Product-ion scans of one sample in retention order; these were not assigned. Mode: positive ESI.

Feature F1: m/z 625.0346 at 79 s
331.9544 (1)
393.9709 (3)
413.9774 (1)
415.9725 (1)
455.9878 (2)
475.9943 (2)
477.9892 (4)
540.0061 (11)
541.0073 (1)
558.0169 (4)
622.0287 (100)
623.0319 (18)

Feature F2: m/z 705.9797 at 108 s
84.9623 (5)
602.0239 (13)
603.0414 (6)
622.0300 (4)
643.9537 (5)
644.0098 (100)
645.0177 (12)
685.9701 (7)
705.9816 (40)

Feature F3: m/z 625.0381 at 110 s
331.9542 (1)
393.9703 (2)
413.9765 (2)
415.9731 (2)
455.9893 (2)
475.9946 (2)
477.9900 (4)
540.0059 (12)
541.0082 (2)
558.0172 (4)
622.0286 (100)
623.0315 (18)

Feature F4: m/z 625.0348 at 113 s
331.9550 (1)
393.9704 (2)
413.9785 (1)
415.9728 (1)
455.9877 (2)
475.9934 (2)
477.9894 (4)
540.0063 (11)
541.0081 (2)
558.0175 (4)
622.0286 (100)
623.0315 (18)

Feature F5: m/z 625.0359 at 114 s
331.9540 (1)
393.9712 (3)
413.9779 (1)
415.9725 (2)
455.9889 (2)
475.9937 (2)
477.9890 (4)
540.0062 (11)
541.0093 (2)
558.0169 (4)
622.0284 (100)
623.0308 (18)

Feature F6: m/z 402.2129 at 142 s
70.0659 (8)
115.9576 (20)
117.9598 (6)
123.1156 (16)
124.1170 (7)
131.9749 (6)
133.9695 (7)
145.0490 (64)
154.0835 (9)
202.1076 (100)
203.1142 (9)
228.1275 (10)
402.2146 (15)

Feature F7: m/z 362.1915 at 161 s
89.0588 (5)
133.0866 (5)
155.0651 (3)
174.0719 (3)
177.1121 (3)
189.0456 (3)
190.0461 (3)
202.1087 (2)
233.0689 (3)
234.0788 (3)
251.0844 (3)
359.6836 (11)
360.1851 (6)
362.1914 (100)

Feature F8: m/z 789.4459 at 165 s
129.1031 (3)
151.0382 (3)
159.1111 (2)
167.0814 (3)
183.1493 (3)
185.0960 (2)
187.1124 (2)
211.1462 (2)
229.1172 (2)
274.0946 (3)
326.1722 (2)
411.1055 (5)
729.9448 (3)
789.4451 (100)

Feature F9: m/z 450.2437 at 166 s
89.0591 (5)
133.0856 (5)
144.0767 (1)
147.0447 (1)
151.0398 (2)
151.0747 (1)
177.1136 (2)
180.1018 (1)
218.1000 (1)
353.1867 (2)
425.2199 (2)
447.2354 (6)
447.7353 (3)
450.2439 (100)

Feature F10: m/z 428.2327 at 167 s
80.0547 (5)
87.0444 (5)
89.0605 (9)
102.0674 (7)
123.1162 (5)
124.0818 (5)
133.0852 (6)
136.0755 (4)
147.0443 (4)
151.0429 (4)
177.1115 (5)
425.2220 (6)
425.7195 (4)
428.2297 (100)

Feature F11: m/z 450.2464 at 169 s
136.0744 (16)
147.0446 (62)
148.0478 (11)
151.0409 (26)
207.1512 (23)
268.0965 (13)
269.1038 (67)
270.1110 (23)
340.1294 (21)
343.1550 (18)
353.1877 (100)
354.1902 (31)
448.1761 (29)
450.2400 (31)

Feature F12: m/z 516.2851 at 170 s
89.0607 (4)
124.0808 (5)
133.0867 (7)
137.0571 (5)
147.0435 (3)
151.0395 (21)
177.1142 (5)
202.1072 (8)
271.0935 (3)
305.1575 (5)
457.1832 (6)
458.1806 (3)
514.2581 (4)
516.2825 (100)

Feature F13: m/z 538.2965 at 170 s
89.0621 (4)
133.0843 (7)
147.0447 (9)
151.0410 (7)
177.1110 (4)
202.1016 (4)
277.0948 (4)
295.1181 (4)
343.1465 (4)
437.2338 (4)
517.9393 (8)
535.2726 (4)
536.2775 (5)
538.2957 (100)

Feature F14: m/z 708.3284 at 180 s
137.0612 (4)
147.0444 (5)
151.0393 (20)
396.1826 (17)
397.1849 (4)
410.1985 (19)
467.2562 (12)
468.2530 (6)
611.2753 (13)
612.2812 (6)
613.2908 (100)
614.2947 (41)
615.3010 (9)
708.3278 (36)

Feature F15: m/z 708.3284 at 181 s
137.0617 (6)
151.0387 (45)
152.0422 (4)
396.1761 (11)
410.1946 (17)
411.1990 (5)
467.2574 (4)
611.2787 (10)
612.2759 (4)
613.2903 (100)
614.2960 (35)
615.3033 (14)
706.3425 (4)
708.3295 (22)

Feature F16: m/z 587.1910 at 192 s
137.0592 (17)
151.0393 (100)
175.0392 (34)
231.0655 (12)
283.0967 (15)
293.0807 (13)
311.0928 (9)
321.0766 (11)
339.0866 (25)
341.1025 (11)
417.1332 (18)
445.1282 (11)
463.1400 (24)
587.1918 (15)

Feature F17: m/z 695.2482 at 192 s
137.0601 (15)
151.0393 (100)
152.0418 (9)
163.0393 (4)
193.0496 (6)
211.0619 (3)
259.0979 (10)
277.0858 (5)
308.1052 (5)
309.1110 (7)
321.1115 (5)
471.1447 (20)
472.1508 (6)
483.1812 (4)

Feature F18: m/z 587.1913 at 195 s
137.0599 (42)
151.0391 (100)
152.0424 (7)
189.0554 (11)
199.0403 (9)
231.0663 (31)
257.0810 (7)
265.0859 (8)
297.1128 (28)
321.1141 (19)
323.0933 (7)
429.1330 (15)
553.1840 (11)
558.0178 (11)

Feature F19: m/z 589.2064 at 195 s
137.0600 (42)
151.0392 (100)
152.0415 (13)
175.0405 (15)
199.0402 (12)
231.0658 (26)
257.0821 (10)
265.0879 (9)
283.0946 (9)
297.1119 (24)
321.1123 (12)
339.0882 (11)
417.1345 (14)
429.1343 (9)

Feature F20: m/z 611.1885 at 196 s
150.0920 (16)
151.0405 (11)
151.0952 (3)
168.1039 (20)
169.1043 (4)
180.1032 (8)
271.0594 (4)
275.1764 (10)
293.1844 (24)
294.1873 (5)
319.1598 (5)
325.1107 (4)
609.1729 (43)
611.1887 (100)

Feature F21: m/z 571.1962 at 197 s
81.0683 (12)
123.1170 (18)
147.0439 (35)
151.0385 (49)
202.1079 (40)
284.1858 (13)
321.1116 (18)
324.2180 (29)
356.1523 (13)
371.2184 (100)
372.2215 (19)
410.1945 (21)
427.2225 (36)
429.1317 (13)

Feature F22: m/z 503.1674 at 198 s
137.0591 (8)
151.0414 (13)
323.1261 (4)
332.0577 (4)
503.1687 (100)

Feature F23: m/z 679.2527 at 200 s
137.0589 (36)
151.0388 (100)
152.0414 (16)
175.0748 (6)
259.0963 (8)
297.1130 (13)
307.1001 (9)
311.1210 (6)
321.1141 (10)
326.1174 (10)
335.1263 (8)
339.1236 (30)
341.1405 (6)
364.1299 (5)

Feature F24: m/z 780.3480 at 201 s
147.0433 (15)
151.0391 (5)
208.0966 (17)
279.1765 (3)
396.1813 (6)
410.1969 (3)
467.2582 (5)
616.3034 (15)
617.3001 (6)
633.3012 (3)
634.3119 (100)
635.3146 (43)
636.3147 (8)
780.3469 (6)

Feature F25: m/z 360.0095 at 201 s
119.0868 (5)
137.0610 (11)
151.0402 (100)
151.0735 (8)
152.0414 (10)
203.1049 (5)
235.0963 (11)
253.1238 (6)
341.2358 (5)

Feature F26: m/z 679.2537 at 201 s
137.0598 (28)
138.0632 (7)
151.0394 (100)
152.0428 (7)
259.0959 (7)
297.1114 (10)
307.0946 (6)
321.1192 (6)
323.1236 (6)
326.1138 (11)
339.1238 (11)
347.1289 (5)
351.1274 (6)
363.1211 (6)

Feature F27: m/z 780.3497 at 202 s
147.0442 (14)
151.0385 (18)
208.0970 (40)
233.0786 (7)
410.1972 (7)
482.2784 (9)
616.2971 (15)
632.2966 (6)
633.3027 (6)
634.3148 (100)
635.3174 (45)
636.3203 (11)
777.2889 (7)
777.3262 (7)

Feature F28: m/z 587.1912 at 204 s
151.0391 (100)
152.0427 (9)
195.0795 (3)
223.0753 (4)
224.0807 (2)
227.1072 (3)
255.1017 (22)
256.1050 (5)
283.0966 (29)
284.0997 (6)
389.1390 (3)
407.1481 (15)
408.1526 (4)
584.1533 (3)

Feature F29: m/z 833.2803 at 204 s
151.0389 (100)
152.0408 (9)
153.0547 (19)
259.0988 (4)
299.0878 (3)
325.1066 (6)
339.1240 (5)
515.1703 (3)
529.1820 (3)
557.1798 (3)
663.2142 (3)
681.2330 (20)
682.2332 (10)
683.2416 (3)

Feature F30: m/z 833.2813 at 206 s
137.0603 (2)
151.0393 (100)
152.0425 (6)
153.0546 (11)
154.0591 (3)
259.0980 (4)
325.1070 (5)
326.1109 (3)
339.1215 (3)
515.1714 (3)
678.2120 (2)
681.2321 (23)
682.2382 (11)
683.2332 (3)

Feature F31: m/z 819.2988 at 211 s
137.0607 (13)
151.0398 (63)
152.0419 (10)
153.0546 (100)
154.0585 (10)
259.0960 (16)
311.0934 (8)
325.1031 (5)
327.0887 (7)
377.1410 (4)
483.1781 (5)
667.2534 (13)
668.2519 (6)
817.2835 (5)

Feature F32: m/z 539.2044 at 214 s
137.0598 (35)
151.0391 (100)
175.0727 (32)
191.0717 (28)
201.0886 (15)
300.0831 (16)
317.1165 (22)
321.1117 (16)
333.1125 (23)
348.1265 (16)
357.1109 (23)
361.1121 (14)
376.1156 (17)
385.1101 (26)

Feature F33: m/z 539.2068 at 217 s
137.0598 (12)
151.0392 (100)
152.0416 (3)
175.0756 (9)
187.0744 (3)
191.0703 (16)
317.1174 (7)
318.1211 (3)
321.1125 (9)
333.1121 (7)
335.1268 (7)
347.1277 (6)
349.1442 (7)
359.1278 (9)

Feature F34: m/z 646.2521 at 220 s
137.0600 (18)
175.0757 (8)
187.0755 (15)
201.0909 (17)
265.0862 (5)
297.1126 (100)
298.1165 (20)
299.1254 (8)
303.1013 (5)
321.1124 (14)
333.1125 (11)
335.1277 (18)
347.1281 (8)
521.1958 (6)

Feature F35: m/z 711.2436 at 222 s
137.0597 (6)
151.0392 (84)
152.0425 (8)
297.1136 (3)
367.1515 (100)
368.1559 (22)
369.1577 (3)
385.1069 (5)
385.1613 (4)
386.1093 (2)
417.1319 (2)
481.1651 (4)
544.2788 (4)
562.2917 (2)

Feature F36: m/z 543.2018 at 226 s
137.0593 (12)
151.0393 (100)
152.0414 (9)
175.0762 (10)
191.0713 (20)
192.0738 (8)
279.0000 (17)
293.0793 (10)
317.1157 (7)
322.1180 (9)
348.1311 (7)
350.1482 (7)
417.1335 (14)
541.1808 (11)

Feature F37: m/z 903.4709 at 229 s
86.0953 (1)
137.0586 (1)
138.0548 (1)
151.0389 (5)
167.0376 (1)
204.0890 (2)
221.1176 (1)
226.1198 (1)
292.1071 (1)
463.1440 (2)
680.2950 (1)
900.9513 (1)
901.4494 (1)
903.4716 (100)

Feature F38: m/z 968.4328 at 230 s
147.0444 (7)
396.1812 (16)
397.1850 (4)
465.2394 (4)
466.2431 (3)
613.2891 (4)
670.3442 (4)
816.3860 (3)
820.3817 (8)
821.3896 (3)
822.3961 (100)
823.3986 (50)
824.4039 (13)
968.4331 (17)

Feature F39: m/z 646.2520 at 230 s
137.0604 (16)
175.0762 (6)
187.0753 (15)
201.0916 (16)
265.0862 (6)
297.1127 (100)
298.1158 (20)
299.1246 (7)
321.1123 (13)
333.1122 (11)
335.1291 (19)
336.1303 (5)
347.1284 (7)
521.1966 (6)

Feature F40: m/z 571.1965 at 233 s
137.0599 (73)
151.0393 (100)
152.0421 (10)
175.0391 (19)
199.0749 (13)
311.0892 (9)
337.1070 (11)
362.1163 (11)
364.1290 (9)
390.1476 (11)
401.1404 (13)
497.1957 (8)
525.1887 (23)
571.1956 (16)

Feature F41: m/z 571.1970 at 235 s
137.0600 (63)
151.0394 (100)
152.0421 (9)
175.0394 (18)
259.0976 (9)
362.1169 (39)
363.1194 (11)
388.1332 (21)
389.1378 (14)
432.1180 (17)
433.1183 (10)
445.1292 (10)
525.1889 (17)
571.1885 (12)

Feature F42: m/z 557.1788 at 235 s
137.0593 (9)
151.0385 (13)
163.0765 (6)
171.1380 (29)
172.1373 (3)
449.2601 (3)
557.1771 (100)

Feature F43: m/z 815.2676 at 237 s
151.0389 (100)
152.0426 (12)
153.0554 (41)
180.1034 (12)
303.1678 (17)
311.0928 (20)
312.0956 (16)
327.0875 (26)
351.1214 (20)
497.1610 (29)
595.3458 (34)
596.3454 (14)
662.2116 (16)
663.2197 (25)

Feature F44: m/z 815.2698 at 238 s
151.0393 (100)
153.0549 (76)
259.0962 (11)
311.0928 (31)
312.0938 (11)
327.0868 (39)
328.0882 (12)
362.1148 (8)
451.1376 (8)
497.1606 (14)
499.1751 (24)
595.3477 (17)
662.2114 (10)
665.2401 (15)

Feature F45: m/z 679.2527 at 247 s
137.0598 (28)
151.0390 (100)
259.0959 (12)
293.0841 (16)
297.1120 (13)
319.0978 (26)
323.1301 (14)
325.1060 (24)
339.1230 (23)
351.1234 (15)
437.1928 (46)
509.1906 (13)
527.2033 (16)
677.2395 (28)

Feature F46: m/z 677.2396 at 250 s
137.0604 (32)
151.0386 (100)
265.0866 (12)
293.0814 (47)
297.1144 (10)
319.0959 (18)
325.1069 (65)
326.1104 (17)
327.1207 (10)
337.1430 (16)
351.1216 (22)
526.1939 (23)
527.2059 (11)
677.2375 (34)

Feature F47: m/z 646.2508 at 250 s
137.0595 (31)
175.0756 (20)
187.0757 (40)
201.0919 (43)
297.1121 (100)
298.1169 (19)
299.1268 (16)
309.1143 (9)
321.1122 (26)
323.1276 (12)
333.1109 (25)
335.1279 (29)
347.1270 (19)
521.1973 (17)

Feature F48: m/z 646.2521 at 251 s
137.0599 (29)
175.0751 (18)
187.0758 (44)
201.0921 (49)
297.1123 (100)
298.1162 (23)
299.1277 (16)
303.1011 (12)
317.1178 (20)
321.1118 (23)
333.1119 (36)
335.1269 (35)
347.1285 (20)
521.1952 (14)

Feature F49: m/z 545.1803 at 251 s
137.0603 (10)
151.0395 (100)
152.0423 (10)
219.1008 (10)
221.1180 (8)
333.1148 (7)
334.1128 (6)
337.1087 (5)
362.1119 (6)
363.1249 (8)
364.1311 (22)
365.1385 (9)
543.1619 (4)
545.1835 (9)

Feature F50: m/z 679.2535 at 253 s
137.0598 (87)
151.0393 (100)
297.1119 (29)
325.1070 (20)
348.1475 (17)
351.1572 (98)
352.1597 (22)
363.1245 (18)
364.1304 (74)
365.1356 (22)
525.1900 (23)
526.1967 (26)
527.2054 (42)
679.2513 (18)

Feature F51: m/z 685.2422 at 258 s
137.0599 (24)
138.0639 (8)
151.0382 (31)
151.0748 (19)
152.0406 (9)
177.0910 (9)
203.1051 (16)
205.0851 (14)
233.0809 (42)
311.1301 (19)
327.1146 (8)
327.1611 (18)
357.1321 (44)
685.2400 (100)

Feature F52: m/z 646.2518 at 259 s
137.0605 (36)
175.0762 (13)
187.0757 (44)
201.0916 (46)
297.1124 (100)
298.1156 (18)
299.1241 (14)
307.0962 (12)
321.1118 (23)
323.1285 (14)
333.1137 (37)
335.1302 (26)
347.1270 (23)
521.1974 (19)

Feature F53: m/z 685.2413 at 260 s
137.0603 (34)
151.0398 (18)
151.0753 (47)
203.1070 (47)
205.0860 (13)
205.1233 (12)
233.0817 (71)
234.0865 (15)
311.1288 (81)
327.1574 (51)
329.1385 (12)
357.1323 (100)
358.1361 (24)
685.2411 (38)

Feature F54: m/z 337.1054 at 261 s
103.0765 (7)
121.1029 (5)
145.1012 (10)
169.1008 (6)
171.1169 (7)
227.1809 (8)
229.1555 (6)
267.2098 (5)
307.0983 (7)
321.2604 (9)
337.1042 (100)

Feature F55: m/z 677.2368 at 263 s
137.0596 (50)
151.0393 (100)
153.0549 (16)
350.1641 (20)
362.1147 (70)
363.1215 (37)
364.1280 (21)
401.1400 (48)
402.1403 (17)
493.1652 (23)
507.1802 (19)
524.1833 (72)
525.1886 (85)
526.1932 (30)

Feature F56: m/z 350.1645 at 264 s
123.0447 (8)
133.0647 (25)
137.0597 (100)
138.0635 (12)
147.1163 (8)
147.9831 (10)
159.0413 (9)
160.9906 (34)
175.1115 (41)
179.0016 (25)
197.0123 (12)
203.0832 (12)
298.0531 (17)
316.0632 (19)

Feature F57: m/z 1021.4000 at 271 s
137.0591 (23)
138.0576 (19)
151.0382 (100)
186.0752 (13)
203.1057 (12)
204.0860 (22)
205.1198 (12)
259.0988 (13)
337.1455 (13)
339.1269 (14)
366.1449 (14)
497.1624 (16)
499.1728 (12)
1021.4059 (12)

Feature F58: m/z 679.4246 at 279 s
137.0590 (5)
151.0388 (18)
151.0748 (5)
152.0402 (4)
165.0528 (5)
165.0910 (5)
177.0865 (5)
203.1061 (5)
205.1251 (5)
321.0750 (6)
327.1581 (7)
339.1252 (7)
353.1034 (21)
679.4249 (100)

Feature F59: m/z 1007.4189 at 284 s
137.0586 (30)
138.0561 (21)
151.0387 (100)
168.0646 (13)
204.0888 (18)
205.1197 (19)
259.0963 (13)
274.0910 (10)
297.1151 (8)
309.1109 (7)
359.1354 (8)
366.1400 (12)
483.1802 (50)
484.1764 (15)

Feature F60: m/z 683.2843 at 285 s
135.0459 (9)
151.0381 (14)
151.0757 (4)
175.1132 (11)
205.0877 (5)
205.1212 (6)
233.0819 (5)
293.0765 (4)
311.1636 (4)
321.0769 (100)
322.0822 (13)
323.0839 (4)
353.1027 (41)
354.1088 (10)

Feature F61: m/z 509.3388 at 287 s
137.0607 (8)
151.0400 (5)
151.0754 (7)
163.0766 (5)
171.0822 (6)
203.1064 (15)
219.1764 (6)
221.1180 (11)
328.1909 (6)
383.2480 (5)
384.2543 (100)
385.2582 (27)
386.2604 (5)
509.3354 (14)

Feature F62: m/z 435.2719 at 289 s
84.0820 (1)
98.0340 (2)
127.0374 (4)
171.0625 (3)
173.0812 (1)
188.0628 (2)
215.0897 (100)
216.0939 (9)
217.1034 (13)
326.1715 (1)
331.2142 (1)
379.2069 (2)
435.2719 (43)

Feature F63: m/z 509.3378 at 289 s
126.0915 (5)
177.0931 (5)
328.1956 (10)
383.2482 (9)
384.2542 (100)
385.2586 (39)
509.3368 (14)

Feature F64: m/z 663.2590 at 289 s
137.0605 (6)
151.0357 (8)
297.1210 (4)
307.0949 (5)
326.1135 (24)
327.1210 (8)
337.1434 (100)
338.1463 (31)
339.1253 (4)
339.1543 (5)
524.1900 (4)
622.0269 (6)
660.2407 (4)
661.2441 (5)

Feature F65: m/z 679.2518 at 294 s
137.0592 (5)
151.0378 (28)
202.0960 (7)
261.0936 (10)
293.1176 (6)
310.1187 (9)
325.1420 (100)
326.1487 (20)
339.1255 (10)
353.1260 (5)
528.2023 (5)
677.2371 (6)
677.3669 (9)
679.2558 (10)

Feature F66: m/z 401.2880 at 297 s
115.9629 (14)
116.9714 (3)
117.9601 (8)
119.9568 (3)
126.9656 (5)
131.9744 (3)
133.9710 (3)
296.2965 (2)
332.9373 (3)
337.9837 (2)
347.9868 (2)
353.9615 (2)
393.9728 (4)
401.2875 (100)

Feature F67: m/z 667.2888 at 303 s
137.0602 (100)
138.0627 (15)
151.0382 (33)
151.0748 (32)
165.0910 (36)
177.0918 (17)
203.1070 (23)
217.1210 (9)
307.0970 (14)
326.1147 (10)
339.1232 (27)
473.1653 (9)
622.0345 (26)
667.2904 (10)

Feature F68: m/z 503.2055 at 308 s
137.0580 (12)
151.0385 (31)
151.0737 (17)
189.0912 (16)
219.1747 (24)
336.1324 (13)
339.1229 (12)
340.1322 (25)
364.1323 (19)
379.1529 (21)
456.1548 (13)
487.1744 (20)
501.1907 (47)
503.2024 (100)

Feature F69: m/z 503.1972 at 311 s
156.0122 (14)
157.0207 (4)
219.1750 (100)
220.1781 (16)
285.0204 (5)
287.0186 (3)
310.2150 (4)
374.1790 (9)
378.1394 (3)
503.1963 (4)

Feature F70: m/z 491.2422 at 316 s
94.0410 (5)
122.0356 (5)
131.0497 (6)
137.0598 (100)
138.0638 (9)
145.0647 (7)
151.0743 (11)
159.0796 (8)
163.0767 (17)
165.0925 (15)
175.0776 (15)
189.0922 (14)
205.1300 (4)
299.1256 (7)

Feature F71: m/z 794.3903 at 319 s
115.9612 (22)
169.0968 (26)
227.2004 (43)
326.1801 (31)
415.2552 (62)
433.2652 (100)
451.2737 (74)
452.2802 (44)
791.5493 (46)
792.5463 (61)

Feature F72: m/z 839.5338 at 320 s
274.0955 (1)
326.1771 (1)
408.2099 (1)
421.2683 (2)
422.2689 (1)
766.5088 (1)
768.5018 (1)
784.5016 (1)
839.5330 (100)

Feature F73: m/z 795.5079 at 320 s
359.2932 (2)
397.2442 (1)
415.2530 (8)
416.2548 (4)
421.2708 (2)
433.2614 (7)
434.2654 (6)
435.2681 (2)
451.2725 (8)
452.2769 (5)
791.5509 (2)
792.5553 (6)
793.5547 (3)
795.5079 (100)

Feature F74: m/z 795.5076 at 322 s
169.0956 (5)
211.1410 (5)
393.2359 (5)
415.2466 (8)
433.2564 (5)
434.2681 (5)
451.2812 (9)
452.2821 (5)
793.5502 (6)
795.5070 (100)

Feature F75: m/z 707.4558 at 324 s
317.1179 (3)
524.1760 (3)
707.4573 (100)

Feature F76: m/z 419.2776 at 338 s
137.0597 (56)
138.0667 (7)
163.0779 (7)
177.0927 (5)
203.1097 (6)
339.2210 (9)
419.2774 (100)

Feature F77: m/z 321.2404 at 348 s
89.0608 (16)
321.2403 (100)

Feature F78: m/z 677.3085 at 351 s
159.0420 (41)
213.0901 (13)
339.1407 (3)
349.1401 (59)
350.1472 (17)
351.1565 (100)
352.1581 (30)
367.1568 (3)
675.2982 (9)
677.3071 (99)

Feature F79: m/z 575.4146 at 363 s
86.0968 (2)
283.2640 (2)
395.3656 (9)
396.3680 (2)
413.3806 (11)
575.4128 (100)

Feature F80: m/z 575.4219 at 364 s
107.0865 (13)
159.1147 (11)
215.1777 (10)
227.1759 (13)
241.1910 (13)
255.2114 (23)
283.2686 (11)
395.3689 (100)
396.3761 (31)
413.3800 (84)
414.3804 (14)
535.2761 (13)

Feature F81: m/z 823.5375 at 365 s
823.4207 (1)
823.5394 (100)

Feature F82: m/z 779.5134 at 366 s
779.3472 (1)
779.5132 (100)

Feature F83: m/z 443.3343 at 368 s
330.1311 (8)
342.1123 (61)
343.1165 (10)
344.1249 (46)
345.1253 (10)
346.1241 (11)
359.1503 (13)
361.1513 (12)
370.1198 (9)
373.1291 (21)
374.1050 (19)
376.1157 (12)
383.1299 (12)
443.3349 (100)

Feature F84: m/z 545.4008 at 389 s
545.3413 (3)
545.4047 (100)

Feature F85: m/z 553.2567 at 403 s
109.1031 (2)
298.3505 (5)
419.1821 (7)
420.1921 (4)
550.6300 (94)
551.6342 (52)
553.2575 (100)

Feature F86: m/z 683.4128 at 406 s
297.2766 (3)
311.2973 (9)
339.2482 (5)
341.2715 (9)
365.1397 (10)
622.0266 (3)
683.4128 (100)

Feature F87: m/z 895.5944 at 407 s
895.5977 (100)

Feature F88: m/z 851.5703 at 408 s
129.1041 (1)
183.1478 (1)
211.1426 (2)
283.2660 (2)
326.1721 (3)
439.2562 (1)
520.1716 (1)
795.8578 (1)
851.5697 (100)

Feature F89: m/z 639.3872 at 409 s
147.1172 (5)
239.0475 (3)
295.1105 (2)
337.0247 (22)
338.0255 (3)
393.0869 (25)
394.0899 (4)
469.1180 (6)
525.1807 (32)
526.1839 (8)
581.2430 (100)
582.2463 (31)
583.2482 (6)
637.3054 (34)

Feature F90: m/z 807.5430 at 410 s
581.2404 (1)
637.3047 (1)
659.2848 (3)
660.2980 (2)
727.2040 (1)
729.2045 (3)
747.2143 (2)
807.5446 (100)

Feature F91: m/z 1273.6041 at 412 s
525.1805 (3)
581.2423 (43)
582.2438 (11)
583.2488 (2)
637.3055 (100)
638.3075 (34)
639.3170 (8)
659.2925 (8)
717.2453 (3)
718.2590 (2)
1273.6002 (2)
